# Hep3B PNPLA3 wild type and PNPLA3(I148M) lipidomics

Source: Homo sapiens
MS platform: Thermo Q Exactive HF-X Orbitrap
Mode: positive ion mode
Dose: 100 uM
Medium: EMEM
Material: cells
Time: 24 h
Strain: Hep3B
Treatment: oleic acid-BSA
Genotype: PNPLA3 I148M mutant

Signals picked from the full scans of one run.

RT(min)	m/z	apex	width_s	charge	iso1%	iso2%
19.87	914.7774	9.4e6	5	1	82	28
19.88	899.7888	3.2e8	6	1	34	8
19.88	685.6240	1.7e7	267	1	52	-
19.88	858.7549	1.6e7	5	1	58	-
19.88	903.7410	1.2e7	5	1	59	-
19.90	972.8012	6.8e7	4	1	68	-
19.91	953.7565	1.8e7	7	1	69	27
19.91	1004.8276	7.8e6	6	1	78	-
19.93	948.8015	1.6e9	6	1	67	23
19.93	1879.5710	2.1e7	4	1	140	89
19.93	603.5344	2.1e7	8	1	43	-
19.93	1804.5420	1.1e7	7	-	-	-
19.94	1853.5543	1.6e7	4	1	145	-
19.94	649.5184	1.4e7	5	1	40	-
19.96	922.7858	9.3e8	5	1	67	-
19.96	577.5189	1.3e7	7	1	39	11
19.96	1827.5379	9.0e6	4	1	171	-
19.97	808.7385	6.1e7	8	1	54	15
19.97	927.7418	1.2e7	6	1	57	-
19.97	1803.5376	1.1e7	8	-	-	-
19.98	896.7701	3.3e8	5	1	62	-
19.98	860.7700	2.0e8	9	1	63	21
19.98	834.7543	1.8e8	8	1	61	18
19.98	782.7229	1.3e7	5	1	54	-
19.98	1475.0688	9.4e6	14	1	92	52
20.00	1000.8323	6.2e7	5	1	70	25
20.01	974.8167	8.0e7	5	1	69	-
20.01	1026.8476	1.5e7	5	1	69	35
20.03	886.7856	1.2e8	6	1	63	22
20.04	820.7385	1.7e7	5	1	59	-
20.07	955.7707	9.6e6	5	1	58	23
20.09	929.7565	2.5e7	7	1	67	27
20.09	980.8270	1.2e7	6	1	61	29
20.11	924.8014	1.8e9	6	1	67	22
20.12	1831.5700	4.6e7	5	1	135	102
20.12	1805.5548	3.7e7	5	1	126	88
20.12	1857.5857	2.2e7	5	1	110	75
20.12	912.8007	1.9e7	8	1	64	-
20.12	625.5188	1.3e7	7	1	51	17
20.12	907.7740	8.7e6	6	1	55	31
20.13	898.7859	8.4e8	5	1	64	21
20.13	950.8167	5.2e8	8	1	70	25
20.13	1779.5391	1.5e7	4	1	114	-
20.13	903.7409	9.6e6	5	1	74	-
20.15	976.8320	6.1e7	4	1	72	27
20.15	1026.8488	1.1e7	5	1	83	-
20.16	872.7701	1.2e8	5	1	58	-
20.16	1755.5379	3.2e7	4	1	125	-
20.16	1729.5243	1.6e7	4	1	145	-
20.18	829.7981	2.7e8	5	1	54	16
20.18	853.7257	1.1e7	11	1	50	-
20.20	1686.5533	2.8e7	5	1	110	68
20.20	1660.5351	2.4e7	4	1	117	67
20.20	570.5467	1.9e7	5	1	43	-
20.20	828.7910	1.6e7	5	-	-	-
20.21	848.7701	1.4e9	9	1	60	19
20.21	549.4875	7.5e7	7	1	40	-
20.21	882.4041	1.1e7	7	-	-	-
20.21	867.2640	1.1e7	6	1	61	-
20.21	214.4741	7.8e6	9	-	-	-
20.23	874.7857	2.8e9	7	1	62	19
20.23	822.7543	3.9e8	7	1	55	19
20.23	575.5032	1.6e8	6	1	40	-
20.23	1705.5229	1.5e8	7	1	109	66
20.23	1731.5381	1.4e8	6	1	123	78
20.23	603.5343	1.0e8	7	1	38	7
20.23	1679.5073	8.4e7	7	1	124	68
20.23	523.4721	1.9e7	7	1	35	-
20.23	879.7416	1.4e7	14	1	81	-
20.23	875.6884	1.0e7	8	-	-	-
20.23	875.7083	8.2e6	4	-	-	-
20.24	577.5189	4.5e7	8	1	41	9
20.25	1653.4923	3.2e7	7	1	113	75
20.25	1627.4731	9.3e6	5	1	123	75
20.27	796.7388	9.2e7	5	1	50	14
20.27	551.5006	9.8e6	10	1	45	-
20.29	900.8014	1.3e9	11	1	62	21
20.29	950.8167	1.3e8	6	1	70	-
20.29	601.5188	5.4e7	5	1	36	-
20.29	1757.5542	5.1e7	6	1	118	78
20.29	1783.5695	2.9e7	10	1	105	66
20.30	886.7846	9.3e6	6	-	-	-
20.33	924.8012	1.4e8	6	1	70	-
20.33	964.8324	2.6e7	5	1	64	25
20.34	938.8166	4.6e7	7	1	72	27
20.34	898.7855	3.5e7	5	1	58	-
20.36	1002.8487	2.3e7	6	1	79	29
20.36	1028.8617	1.3e7	5	-	-	-
20.38	926.8171	1.2e9	5	1	66	23
20.38	1809.5855	2.1e7	5	1	135	95
20.38	627.5346	1.9e7	5	1	42	11
20.38	931.7721	1.7e7	5	1	59	19
20.38	1835.6008	1.6e7	4	1	143	88
20.38	982.8404	8.6e6	5	-	-	-
20.39	905.7570	1.2e7	11	1	70	24
20.39	810.7538	1.2e7	4	1	56	-
20.41	912.8013	7.5e7	5	1	62	-
20.42	1771.5689	1.7e7	9	1	123	82
20.42	1054.8803	1.1e7	5	1	70	30
20.43	888.8015	8.9e8	5	1	65	21
20.43	976.8328	1.9e8	5	1	70	-
20.43	1760.5721	2.1e7	5	1	60	25
20.43	886.7858	1.4e7	5	1	65	-
20.43	1745.5543	1.2e7	9	1	125	90
20.43	893.7569	1.1e7	5	1	71	27
20.45	589.5189	3.9e7	5	1	39	8
20.45	1733.5545	3.6e7	5	1	115	70
20.47	862.7859	9.6e8	5	1	60	19
20.47	563.5033	3.6e7	5	1	33	13
20.47	1707.5391	3.0e7	4	1	116	72
20.47	867.7409	1.5e7	6	1	58	20
20.48	1797.5831	1.9e7	6	1	124	72
20.48	1681.5226	1.4e7	5	1	98	61
20.50	836.7700	3.2e8	5	1	59	21
20.50	950.8169	3.2e8	5	1	70	-
20.51	914.8168	1.0e8	5	1	64	22
20.51	931.7725	7.9e6	5	1	64	-
20.53	924.8010	1.5e8	5	1	69	-
20.53	810.7539	6.1e7	5	1	57	15
20.54	1002.8477	5.5e7	5	1	77	-
20.56	978.8482	1.7e9	5	1	70	25
20.56	983.8030	2.2e7	5	1	77	22
20.56	1939.6646	2.0e7	4	1	132	96
20.56	1006.8650	1.9e7	8	1	45	40
20.56	679.5658	1.3e7	6	1	55	-
20.56	1034.8722	8.6e6	5	1	86	37
20.56	961.8211	8.0e6	5	1	68	-
20.57	1913.6477	2.1e7	5	1	129	96
20.59	952.8327	1.0e9	5	1	70	25
20.59	1887.6305	1.2e7	7	1	152	-
20.60	957.7877	1.7e7	5	1	72	25
20.60	1862.6196	9.3e6	10	1	73	62
20.62	926.8169	4.2e8	5	1	67	24
20.62	850.7856	6.8e7	4	1	62	19
20.62	940.8323	5.8e7	5	1	64	23
20.62	1004.8619	4.3e7	6	1	74	-
20.62	369.3514	3.7e7	4	-	-	-
20.62	714.6180	3.1e7	4	1	41	-
20.62	1837.6164	1.4e7	5	1	111	98
20.63	907.7718	2.1e7	5	1	62	27
20.63	958.8420	1.2e7	6	1	48	-
20.63	1600.4061	1.1e7	4	-	-	-
20.65	1811.6007	2.6e7	6	1	129	98
20.66	902.8171	4.1e9	7	1	64	21
20.66	894.9315	1.4e7	6	-	-	-
20.66	895.9217	9.7e6	6	-	-	-
20.66	911.8239	8.8e6	6	-	-	-
20.68	1787.6011	4.1e8	5	1	127	81
20.68	603.5345	2.8e8	6	1	44	11
20.69	902.7329	1.4e7	5	1	71	-
20.69	214.4728	8.2e6	13	-	-	-
20.71	1761.5858	2.8e8	5	1	122	77
20.71	910.8061	1.4e7	6	-	-	-
20.72	1735.5700	1.9e8	4	1	122	82
20.72	884.4465	1.0e7	7	-	-	-
20.74	876.8014	2.4e9	6	1	60	19
20.74	577.5189	2.0e8	6	1	38	8
20.74	869.2555	9.4e6	6	-	-	-
20.75	1709.5543	9.8e7	5	1	130	77
20.75	881.7568	1.2e7	10	1	65	22
20.77	850.7857	1.1e9	5	1	58	18
20.77	551.5032	6.8e7	5	1	39	-
20.77	1683.5380	5.0e7	5	1	142	79
20.77	1657.5220	2.6e7	5	1	115	68
20.77	855.7425	1.2e7	5	1	58	-
20.78	824.7701	5.0e8	5	1	55	17
20.78	928.8325	4.1e8	12	1	68	24
20.78	978.8482	2.4e7	5	1	62	-
20.78	1631.5067	1.2e7	4	1	98	-
20.78	629.5506	9.1e6	6	1	39	-
20.80	1814.6188	1.3e7	9	1	67	-
20.80	992.8653	8.5e6	5	1	71	-
20.81	952.8328	4.6e7	6	1	73	-
20.81	914.8173	1.2e7	6	1	69	-
20.83	966.8484	3.0e7	5	1	69	28
20.83	1749.5845	9.8e6	5	1	89	48
20.83	1775.6012	8.1e6	6	1	136	81
20.86	888.8014	9.9e6	5	1	69	-
20.87	980.8640	8.5e8	5	1	69	26
20.87	985.8193	1.4e7	5	1	65	25
20.89	838.7854	3.1e7	5	1	62	21
20.90	916.8327	6.7e8	5	1	64	22
20.90	954.8482	3.9e8	9	1	71	24
20.90	940.8324	3.6e7	7	1	62	-
20.90	1004.8639	3.6e7	7	1	65	-
20.90	617.5501	2.0e7	4	1	35	-
20.90	369.3515	1.7e7	9	1	37	-
20.90	921.7877	1.3e7	5	1	55	19
20.90	1827.6324	9.0e6	7	1	141	96
20.90	1853.6480	8.7e6	9	1	130	85
20.92	1789.6173	1.4e7	4	1	137	90
20.93	914.8173	1.3e7	4	1	69	-
20.95	890.8174	1.2e9	5	1	63	21
20.95	591.5347	3.9e7	5	1	37	8
20.95	1763.6013	2.7e7	4	1	126	81
20.95	895.7728	2.3e7	5	1	60	18
20.95	946.8419	1.0e7	5	1	70	28
20.96	942.8477	3.2e7	11	1	74	31
20.96	978.8484	2.8e7	6	1	74	-
20.96	1737.5866	1.9e7	4	1	143	84
